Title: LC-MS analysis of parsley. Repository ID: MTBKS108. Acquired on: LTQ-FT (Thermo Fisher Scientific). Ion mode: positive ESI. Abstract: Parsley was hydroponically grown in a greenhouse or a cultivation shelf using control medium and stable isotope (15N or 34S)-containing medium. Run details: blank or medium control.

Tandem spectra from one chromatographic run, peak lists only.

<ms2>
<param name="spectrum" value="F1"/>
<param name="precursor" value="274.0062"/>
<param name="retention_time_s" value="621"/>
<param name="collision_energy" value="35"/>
<peak_list>
<p Mz="143.0951" intensity="7"/>
<p Mz="163.0377" intensity="13"/>
<p Mz="170.9622" intensity="15"/>
<p Mz="203.2003" intensity="27"/>
<p Mz="211.8457" intensity="4"/>
<p Mz="215.1533" intensity="9"/>
<p Mz="217.0340" intensity="18"/>
<p Mz="218.1855" intensity="4"/>
<p Mz="228.1155" intensity="3"/>
<p Mz="229.1463" intensity="9"/>
<p Mz="229.9298" intensity="3"/>
<p Mz="232.9441" intensity="100"/>
<p Mz="236.2642" intensity="8"/>
<p Mz="242.9298" intensity="4"/>
<p Mz="244.8690" intensity="9"/>
<p Mz="245.9908" intensity="6"/>
<p Mz="246.8601" intensity="11"/>
<p Mz="253.2051" intensity="5"/>
<p Mz="255.2688" intensity="39"/>
<p Mz="255.9494" intensity="67"/>
<p Mz="256.8340" intensity="47"/>
<p Mz="259.0074" intensity="5"/>
</peak_list>
</ms2>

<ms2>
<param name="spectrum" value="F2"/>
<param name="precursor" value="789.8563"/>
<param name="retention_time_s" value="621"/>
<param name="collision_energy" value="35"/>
<peak_list>
<p Mz="702.0113" intensity="10"/>
<p Mz="736.3543" intensity="81"/>
<p Mz="743.2170" intensity="19"/>
<p Mz="745.9641" intensity="58"/>
<p Mz="752.7198" intensity="39"/>
<p Mz="761.5361" intensity="10"/>
<p Mz="770.0325" intensity="23"/>
<p Mz="771.8682" intensity="100"/>
<p Mz="772.5129" intensity="17"/>
</peak_list>
</ms2>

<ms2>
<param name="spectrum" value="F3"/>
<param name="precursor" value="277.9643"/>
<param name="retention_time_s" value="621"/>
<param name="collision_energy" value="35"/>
<peak_list>
<p Mz="232.1552" intensity="4"/>
<p Mz="233.9132" intensity="5"/>
<p Mz="235.1562" intensity="100"/>
<p Mz="236.1303" intensity="19"/>
<p Mz="237.0237" intensity="47"/>
<p Mz="250.1021" intensity="4"/>
<p Mz="259.9575" intensity="17"/>
<p Mz="269.0267" intensity="3"/>
</peak_list>
</ms2>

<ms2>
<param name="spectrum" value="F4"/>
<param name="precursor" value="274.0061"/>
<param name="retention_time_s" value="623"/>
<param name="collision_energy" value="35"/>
<peak_list>
<p Mz="128.0557" intensity="3"/>
<p Mz="148.8897" intensity="27"/>
<p Mz="167.0703" intensity="5"/>
<p Mz="171.8168" intensity="3"/>
<p Mz="185.1292" intensity="15"/>
<p Mz="188.2371" intensity="5"/>
<p Mz="189.8642" intensity="7"/>
<p Mz="199.0068" intensity="4"/>
<p Mz="200.1663" intensity="15"/>
<p Mz="201.1962" intensity="18"/>
<p Mz="203.2546" intensity="20"/>
<p Mz="206.9479" intensity="7"/>
<p Mz="214.9404" intensity="4"/>
<p Mz="216.0931" intensity="12"/>
<p Mz="232.2424" intensity="7"/>
<p Mz="232.8716" intensity="100"/>
<p Mz="244.3065" intensity="3"/>
<p Mz="246.1806" intensity="6"/>
<p Mz="254.1007" intensity="5"/>
<p Mz="256.1733" intensity="44"/>
</peak_list>
</ms2>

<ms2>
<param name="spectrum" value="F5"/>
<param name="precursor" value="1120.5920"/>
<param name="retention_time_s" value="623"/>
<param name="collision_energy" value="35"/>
<peak_list>
<p Mz="789.9875" intensity="17"/>
<p Mz="878.1621" intensity="27"/>
<p Mz="889.9712" intensity="58"/>
<p Mz="990.0747" intensity="25"/>
<p Mz="1059.6572" intensity="100"/>
</peak_list>
</ms2>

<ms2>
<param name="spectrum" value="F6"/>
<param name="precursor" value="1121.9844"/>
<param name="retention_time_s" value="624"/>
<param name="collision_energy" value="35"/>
<peak_list>
<p Mz="555.2068" intensity="3"/>
<p Mz="666.2135" intensity="12"/>
<p Mz="667.1987" intensity="8"/>
<p Mz="678.0457" intensity="3"/>
<p Mz="740.2589" intensity="7"/>
<p Mz="765.7072" intensity="6"/>
<p Mz="778.2415" intensity="19"/>
<p Mz="790.3071" intensity="6"/>
<p Mz="856.0411" intensity="3"/>
<p Mz="870.0560" intensity="3"/>
<p Mz="878.0685" intensity="22"/>
<p Mz="878.6968" intensity="9"/>
<p Mz="890.1346" intensity="35"/>
<p Mz="891.1699" intensity="7"/>
<p Mz="908.1772" intensity="4"/>
<p Mz="970.0698" intensity="3"/>
<p Mz="990.0730" intensity="100"/>
<p Mz="991.1503" intensity="21"/>
<p Mz="1008.2023" intensity="4"/>
</peak_list>
</ms2>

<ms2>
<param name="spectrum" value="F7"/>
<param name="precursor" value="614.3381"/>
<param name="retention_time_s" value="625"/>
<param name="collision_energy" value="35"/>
<peak_list>
<p Mz="336.9847" intensity="40"/>
<p Mz="356.3894" intensity="12"/>
<p Mz="452.9512" intensity="13"/>
<p Mz="485.1586" intensity="32"/>
<p Mz="499.5599" intensity="22"/>
<p Mz="524.8586" intensity="19"/>
<p Mz="545.4876" intensity="17"/>
<p Mz="548.8774" intensity="28"/>
<p Mz="553.0486" intensity="13"/>
<p Mz="554.8493" intensity="32"/>
<p Mz="566.8077" intensity="65"/>
<p Mz="568.8010" intensity="20"/>
<p Mz="570.0334" intensity="66"/>
<p Mz="573.1232" intensity="64"/>
<p Mz="575.9460" intensity="55"/>
<p Mz="585.8805" intensity="18"/>
<p Mz="595.8810" intensity="100"/>
<p Mz="596.8174" intensity="58"/>
<p Mz="597.5118" intensity="12"/>
</peak_list>
</ms2>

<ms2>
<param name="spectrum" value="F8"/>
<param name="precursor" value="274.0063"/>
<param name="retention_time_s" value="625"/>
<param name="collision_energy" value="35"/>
<peak_list>
<p Mz="126.9922" intensity="9"/>
<p Mz="131.0882" intensity="6"/>
<p Mz="137.1391" intensity="6"/>
<p Mz="141.1437" intensity="5"/>
<p Mz="147.1865" intensity="12"/>
<p Mz="149.1717" intensity="3"/>
<p Mz="151.1991" intensity="4"/>
<p Mz="157.1181" intensity="10"/>
<p Mz="189.1381" intensity="8"/>
<p Mz="218.9264" intensity="4"/>
<p Mz="228.0740" intensity="33"/>
<p Mz="230.0692" intensity="5"/>
<p Mz="232.9852" intensity="77"/>
<p Mz="237.9609" intensity="6"/>
<p Mz="245.2548" intensity="18"/>
<p Mz="251.0383" intensity="9"/>
<p Mz="255.2723" intensity="100"/>
<p Mz="256.0854" intensity="57"/>
<p Mz="256.9684" intensity="27"/>
</peak_list>
</ms2>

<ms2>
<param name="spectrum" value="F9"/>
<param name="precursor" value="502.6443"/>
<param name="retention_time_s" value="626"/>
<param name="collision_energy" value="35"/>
<peak_list>
<p Mz="156.1880" intensity="19"/>
<p Mz="329.1099" intensity="7"/>
<p Mz="357.2084" intensity="44"/>
<p Mz="367.3206" intensity="24"/>
<p Mz="407.3076" intensity="5"/>
<p Mz="457.0234" intensity="19"/>
<p Mz="457.7832" intensity="11"/>
<p Mz="458.9503" intensity="25"/>
<p Mz="459.9308" intensity="10"/>
<p Mz="461.8208" intensity="12"/>
<p Mz="466.3360" intensity="44"/>
<p Mz="474.9450" intensity="8"/>
<p Mz="475.8902" intensity="12"/>
<p Mz="478.7657" intensity="15"/>
<p Mz="483.7895" intensity="74"/>
<p Mz="485.0768" intensity="100"/>
</peak_list>
</ms2>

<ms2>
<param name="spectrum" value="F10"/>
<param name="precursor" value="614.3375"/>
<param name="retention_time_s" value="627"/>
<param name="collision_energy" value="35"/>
<peak_list>
<p Mz="344.1667" intensity="4"/>
<p Mz="463.2621" intensity="7"/>
<p Mz="479.8420" intensity="12"/>
<p Mz="500.7935" intensity="47"/>
<p Mz="511.9258" intensity="13"/>
<p Mz="540.0486" intensity="47"/>
<p Mz="551.2640" intensity="8"/>
<p Mz="558.8552" intensity="24"/>
<p Mz="567.5807" intensity="32"/>
<p Mz="573.0530" intensity="15"/>
<p Mz="586.8511" intensity="4"/>
<p Mz="590.7740" intensity="6"/>
<p Mz="596.0620" intensity="100"/>
<p Mz="597.9445" intensity="58"/>
<p Mz="599.5269" intensity="7"/>
<p Mz="610.9481" intensity="6"/>
<p Mz="612.7520" intensity="6"/>
</peak_list>
</ms2>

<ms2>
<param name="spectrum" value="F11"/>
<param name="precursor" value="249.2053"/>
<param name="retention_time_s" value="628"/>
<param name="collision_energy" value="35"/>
<peak_list>
<p Mz="101.0420" intensity="7"/>
<p Mz="114.9480" intensity="43"/>
<p Mz="116.9818" intensity="19"/>
<p Mz="173.1064" intensity="100"/>
<p Mz="175.0163" intensity="11"/>
<p Mz="191.1166" intensity="4"/>
<p Mz="192.8702" intensity="6"/>
<p Mz="202.9839" intensity="12"/>
<p Mz="205.0127" intensity="6"/>
<p Mz="207.9233" intensity="16"/>
<p Mz="208.9795" intensity="12"/>
<p Mz="231.0972" intensity="29"/>
</peak_list>
</ms2>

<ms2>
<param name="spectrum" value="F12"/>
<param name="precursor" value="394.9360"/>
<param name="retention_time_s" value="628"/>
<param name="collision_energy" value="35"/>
<peak_list>
<p Mz="197.2435" intensity="16"/>
<p Mz="232.9769" intensity="8"/>
<p Mz="258.9959" intensity="7"/>
<p Mz="264.2359" intensity="9"/>
<p Mz="265.0048" intensity="43"/>
<p Mz="269.2005" intensity="18"/>
<p Mz="283.1539" intensity="45"/>
<p Mz="306.9872" intensity="7"/>
<p Mz="311.1382" intensity="27"/>
<p Mz="313.9657" intensity="6"/>
<p Mz="338.9135" intensity="78"/>
<p Mz="349.1010" intensity="18"/>
<p Mz="353.2010" intensity="6"/>
<p Mz="353.8734" intensity="94"/>
<p Mz="360.1475" intensity="17"/>
<p Mz="365.0272" intensity="10"/>
<p Mz="365.8595" intensity="20"/>
<p Mz="373.6535" intensity="9"/>
<p Mz="377.0038" intensity="100"/>
</peak_list>
</ms2>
